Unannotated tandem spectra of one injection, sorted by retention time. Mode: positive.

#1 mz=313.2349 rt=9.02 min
strong (>30%): 313.235
medium (5-30%): 302.200
weak (<5%): 143.062 151.111 157.098 165.127 175.122 179.098 189.047 199.052 240.101 251.054 255.236 295.112

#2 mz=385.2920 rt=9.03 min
strong (>30%): 385.292
medium (5-30%): 107.085 128.032 135.117 163.110 177.169 185.013 251.161 280.304 309.085 315.150 383.008 383.277 383.320

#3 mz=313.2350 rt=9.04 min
strong (>30%): 313.235
weak (<5%): 99.085 115.966 127.078 149.022 193.161 199.175 207.137 247.145 252.085 255.112 258.188 293.208 295.187

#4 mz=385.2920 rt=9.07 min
strong (>30%): 385.293
medium (5-30%): 109.071 125.134 145.102 149.095 167.082 172.096 195.095 204.114 238.189 243.173 383.275 383.318 383.444

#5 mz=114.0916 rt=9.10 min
strong (>30%): 114.092
medium (5-30%): 113.092 114.064

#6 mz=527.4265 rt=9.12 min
strong (>30%): 527.427
medium (5-30%): 97.108 127.150 155.138 217.190 235.211 253.175 261.133 486.366 488.367 522.340 522.372 525.372 525.409

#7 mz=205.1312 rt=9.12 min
strong (>30%): 205.132
medium (5-30%): 101.058 118.052 122.086 130.086 137.093 146.069 148.096 159.053 164.132 169.072 177.108

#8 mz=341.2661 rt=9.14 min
strong (>30%): 341.267
medium (5-30%): 131.085 145.100 191.067 210.190 268.124 282.157 301.139 303.307 321.328 339.186 339.210 339.247 339.294

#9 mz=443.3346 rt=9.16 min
strong (>30%): 441.297 443.334
medium (5-30%): 136.117 145.097 159.118 166.089 177.164 186.109 269.251 364.026 400.215 427.358 440.368 441.175

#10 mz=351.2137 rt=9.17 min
strong (>30%): 335.281 349.196 351.215
medium (5-30%): 86.102 125.089 129.078 133.089 151.099 185.118 234.120 295.218 309.162 333.299 334.305

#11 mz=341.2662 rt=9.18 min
strong (>30%): 341.268
medium (5-30%): 95.085 115.079 143.102 255.132 270.133 277.134 280.101 282.104 301.145 303.276 307.187 339.177 339.338

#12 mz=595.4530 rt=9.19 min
strong (>30%): 595.452
medium (5-30%): 177.111 271.149 272.195 313.199 592.450 593.461 593.936
weak (<5%): 107.087 163.052 183.103 215.141 274.183 387.386

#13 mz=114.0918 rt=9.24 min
strong (>30%): 114.091
medium (5-30%): 97.069

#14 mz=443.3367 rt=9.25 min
strong (>30%): 443.335
medium (5-30%): 123.118 158.142 441.298 441.366
weak (<5%): 81.072 122.103 140.074 201.161 207.023 219.211 225.212 291.120 399.257

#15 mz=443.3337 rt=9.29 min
strong (>30%): 443.335
medium (5-30%): 441.304 441.360
weak (<5%): 95.087 154.100 175.157 205.157 246.034 302.142 302.193 313.174 401.194 425.392 441.262

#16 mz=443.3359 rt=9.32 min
strong (>30%): 443.334
medium (5-30%): 184.078 195.078 316.688 441.304
weak (<5%): 125.132 147.041 172.104 173.131 201.172 259.257 275.169 410.320 421.763

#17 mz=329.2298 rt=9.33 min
strong (>30%): 329.230
medium (5-30%): 127.076 168.083 175.075 179.104 283.284 285.191 286.270 289.154 293.207 294.171 295.147 296.165 327.244

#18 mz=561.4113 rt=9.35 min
strong (>30%): 561.413
medium (5-30%): 95.050 99.083 117.116 186.123 244.171 249.124 279.155 280.270 283.197 409.776 559.406 559.435 559.504

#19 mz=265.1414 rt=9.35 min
strong (>30%): 249.148 265.141
medium (5-30%): 107.074 124.088 125.134 127.071 150.109 151.070 165.119 180.129 205.111 207.129 211.107 247.133

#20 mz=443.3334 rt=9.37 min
strong (>30%): 443.334
medium (5-30%): 179.179 441.364
weak (<5%): 111.128 131.085 185.099 233.151 240.114 273.069 407.233 426.262 439.997 441.280 441.318

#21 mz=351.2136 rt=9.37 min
strong (>30%): 351.212
medium (5-30%): 127.152 133.087 137.067 151.098 181.123 226.951 331.182 333.207 333.299 334.213 335.283 349.164 349.198

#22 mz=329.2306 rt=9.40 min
strong (>30%): 329.231
medium (5-30%): 97.067 121.104 209.117 244.185 246.858 276.195 281.053 290.161 290.832 295.195 327.142 327.215 327.339

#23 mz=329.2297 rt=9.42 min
strong (>30%): 329.232
medium (5-30%): 140.117 141.093 153.092 183.130 219.093 249.193 263.131 268.124 275.202 288.180 289.146 311.221 327.247

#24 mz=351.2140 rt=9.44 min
strong (>30%): 351.214
medium (5-30%): 85.074 151.096 195.124 226.955 265.155 281.143 283.163 333.203 333.303 334.305 335.285 349.198
weak (<5%): 223.134

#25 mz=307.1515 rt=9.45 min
strong (>30%): 307.149
medium (5-30%): 89.060 115.079 133.105 149.076 151.099 163.085 205.094 215.127 245.112 273.217 289.138 302.204 305.137

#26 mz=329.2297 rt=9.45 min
strong (>30%): 329.230
medium (5-30%): 123.079 145.102 197.117 226.946 257.190 261.136 270.120 285.057 289.152 293.214 295.191 311.208 327.245

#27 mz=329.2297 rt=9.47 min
strong (>30%): 329.231
medium (5-30%): 97.061 158.995 204.150 216.038 232.856 233.102 235.894 275.205 289.160 296.200 317.049 327.218 327.250

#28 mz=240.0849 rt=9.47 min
strong (>30%): 158.079 172.098 240.083
medium (5-30%): 86.060 87.046 129.051 159.086 170.131 170.980 173.108 173.136 186.215 199.105 214.137

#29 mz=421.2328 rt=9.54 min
strong (>30%): 321.146 421.236
medium (5-30%): 126.977 146.980 160.987 217.147 221.051 222.060 241.119 355.287 380.379 405.322 419.233 419.280

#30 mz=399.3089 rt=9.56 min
strong (>30%): 399.309
weak (<5%): 136.089 158.077 173.102 176.152 200.075 254.104 299.166 331.862 397.183 397.229 397.288 397.320 397.361

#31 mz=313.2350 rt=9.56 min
strong (>30%): 313.235
weak (<5%): 118.969 155.110 165.084 168.114 189.132 197.108 212.126 213.129 252.136 254.104 256.142 267.110 311.208

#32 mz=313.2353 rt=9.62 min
strong (>30%): 313.235
weak (<5%): 129.101 143.107 149.022 211.174 220.142 245.999 253.131 254.100 268.307 294.219 310.684 311.203 311.260

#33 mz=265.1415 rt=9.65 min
strong (>30%): 265.143
medium (5-30%): 94.061 98.984 144.079 162.981 165.119 172.094 178.134 186.110 206.089 207.143 211.108 221.116 249.145

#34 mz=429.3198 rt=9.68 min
strong (>30%): 429.321
medium (5-30%): 170.180 181.094 183.114 193.117 205.080 224.139 226.955 246.077 247.208 283.174 295.208 427.167 427.344

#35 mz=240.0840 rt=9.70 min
strong (>30%): 158.084 172.099 240.084
medium (5-30%): 100.077 112.079 144.098 160.085 173.097 190.922 193.944 195.117 196.112 223.110 237.107

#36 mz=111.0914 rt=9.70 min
strong (>30%): 111.092
medium (5-30%): 100.011

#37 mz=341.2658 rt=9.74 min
strong (>30%): 341.268
medium (5-30%): 82.944 172.089 174.092 208.085 258.128 268.163 273.042 273.115 301.138 307.193 325.185 339.171 339.241

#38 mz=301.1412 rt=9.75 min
strong (>30%): 301.139
medium (5-30%): 127.112 158.968 167.043 179.149 191.031 193.087 231.148 233.072 240.101 249.151 263.199 284.158 299.142

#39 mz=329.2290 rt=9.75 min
strong (>30%): 329.232
medium (5-30%): 115.075 149.100 153.065 165.090 176.155 191.064 231.124 240.132 255.128 258.102 258.192 327.163 327.254

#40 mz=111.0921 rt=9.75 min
strong (>30%): 111.092
medium (5-30%): 95.025

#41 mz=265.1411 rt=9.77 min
strong (>30%): 265.142
medium (5-30%): 130.072 149.041 165.086 167.108 178.971 183.114 185.078 207.123 208.134 222.134 224.127 224.943 249.145

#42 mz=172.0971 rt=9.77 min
strong (>30%): 172.095 172.143
medium (5-30%): 171.102
weak (<5%): 172.344

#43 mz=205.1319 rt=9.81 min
strong (>30%): 205.133
medium (5-30%): 101.059 102.064 104.993 122.071 130.084 149.027 163.085 164.095 165.120 186.112 188.084 189.083 190.096

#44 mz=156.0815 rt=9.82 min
strong (>30%): 156.082
medium (5-30%): 86.063 94.069 95.088 109.075 114.113 128.066 129.092
weak (<5%): 113.071

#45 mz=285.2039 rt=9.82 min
strong (>30%): 285.205
medium (5-30%): 80.950 127.108 185.081 189.146 199.002 201.136 211.128 218.109 225.108 245.096 245.124 251.187 267.187

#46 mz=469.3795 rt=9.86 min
strong (>30%): 267.154 284.292 287.169 466.533 467.366 467.539 469.380
medium (5-30%): 104.971 172.097 242.046 254.102 324.204 398.181 467.400

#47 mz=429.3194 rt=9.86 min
strong (>30%): 90.977 226.953 429.318
medium (5-30%): 96.088 158.976 191.904 196.107 233.075 248.174 255.160 321.154 377.249 393.252 427.340

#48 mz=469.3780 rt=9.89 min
strong (>30%): 467.536 469.379
medium (5-30%): 104.973 133.089 197.228 251.122 336.926 400.314 402.234 429.300 466.530 466.819 467.253 467.413

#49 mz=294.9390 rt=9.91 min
strong (>30%): 90.978 158.967 226.951
medium (5-30%): 167.113 169.144 223.084 239.101 248.168 249.140 250.154 274.075 279.197 293.137 293.220

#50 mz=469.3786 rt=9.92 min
strong (>30%): 283.184 466.533 467.539 469.381
medium (5-30%): 86.108 89.062 183.109 254.102 268.176 270.312 336.918 380.212 453.332 467.410

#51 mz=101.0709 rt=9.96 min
strong (>30%): 88.024 98.006 99.012 101.069
medium (5-30%): 85.030 90.001

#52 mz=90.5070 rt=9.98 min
strong (>30%): 79.018 88.005 88.023
medium (5-30%): 78.003 79.000 82.993 83.996 87.003 88.981 89.000
weak (<5%): 87.973

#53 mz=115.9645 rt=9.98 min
strong (>30%): 115.965
medium (5-30%): 74.937 90.942 91.967 97.968 104.005 107.940 113.964

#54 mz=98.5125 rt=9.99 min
strong (>30%): 87.004
medium (5-30%): 78.000 88.004 88.024 96.010 97.010
weak (<5%): 78.999 82.996 86.008 86.979 90.007 95.011 95.029 95.985

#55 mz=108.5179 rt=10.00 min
strong (>30%): 81.998 86.005 87.004 96.009 98.015 99.015
medium (5-30%): 77.997 90.946 95.029 97.089 98.988 99.948 100.111 106.034

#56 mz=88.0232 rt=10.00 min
strong (>30%): 77.002 77.017 77.999 86.007
medium (5-30%): 78.996

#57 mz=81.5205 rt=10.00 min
strong (>30%): 79.017

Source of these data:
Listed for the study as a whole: Homo sapiens, environmental samples
Instrument: maXis
Preparation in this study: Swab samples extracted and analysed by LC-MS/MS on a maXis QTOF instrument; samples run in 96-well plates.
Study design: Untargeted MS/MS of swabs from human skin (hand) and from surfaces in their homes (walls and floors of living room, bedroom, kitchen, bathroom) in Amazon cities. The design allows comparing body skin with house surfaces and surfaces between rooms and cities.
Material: house wall surface
Data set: Amazon skin and environmental samples
Tags: Amazon, skin, environment
Accession: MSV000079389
